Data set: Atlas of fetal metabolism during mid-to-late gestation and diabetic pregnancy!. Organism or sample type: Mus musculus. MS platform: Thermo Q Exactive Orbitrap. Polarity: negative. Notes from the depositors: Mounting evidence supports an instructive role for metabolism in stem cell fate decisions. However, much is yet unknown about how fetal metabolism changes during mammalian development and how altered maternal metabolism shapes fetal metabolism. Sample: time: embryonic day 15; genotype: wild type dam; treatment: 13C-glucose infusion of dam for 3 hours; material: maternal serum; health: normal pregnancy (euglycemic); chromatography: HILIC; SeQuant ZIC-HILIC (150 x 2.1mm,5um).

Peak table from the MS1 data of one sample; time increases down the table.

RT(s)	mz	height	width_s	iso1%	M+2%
1118	143.033	1.7e4	39	-	-
1118	302.890	1.7e4	118	-	-
1122	397.845	1.8e4	132	-	-
1122	399.851	1.7e4	153	-	-
1122	449.808	1.7e4	79	-	-
1125	408.853	6.2e4	168	-	-
1125	470.811	3.6e4	161	-	-
1129	417.843	3.1e4	192	-	-
1129	448.812	1.7e4	104	-	-
1129	415.842	1.6e4	72	-	-
1132	355.871	7.4e4	165	-	-
1132	440.825	2.5e4	175	-	-
1132	466.802	2.3e4	203	-	-
1132	473.810	1.8e4	154	-	-
1132	444.821	1.6e4	125	-	-
1136	454.838	4.6e4	182	-	-
1136	101.979	3.4e4	224	-	-
1136	457.836	1.6e4	150	-	-
1140	183.029	1.1e5	50	-	-
1140	116.927	5.3e4	82	-	-
1140	407.839	1.6e4	164	-	-
1143	379.855	2.5e4	164	-	-
1143	494.830	2.4e4	178	-	-
1143	656.748	1.5e4	150	-	-
1147	570.772	2.1e4	214	-	-
1147	433.834	2.0e4	157	-	-
1150	162.959	1.9e5	36	-	-
1150	101.011	2.9e4	114	-	-
1150	840.696	2.0e4	161	-	-
1154	381.871	2.9e4	132	-	-
1154	456.857	2.1e4	182	-	-
1157	116.927	6.2e4	29	-	-
1157	556.792	1.8e4	160	-	-
1157	564.766	1.6e4	57	-	-
1161	308.881	2.4e4	256	-	-
1165	182.996	3.6e4	78	-	-
1172	388.866	5.6e4	189	-	-
1172	487.801	1.6e4	138	-	-
1172	582.778	1.6e4	171	-	-
1179	464.808	3.4e4	178	45	-
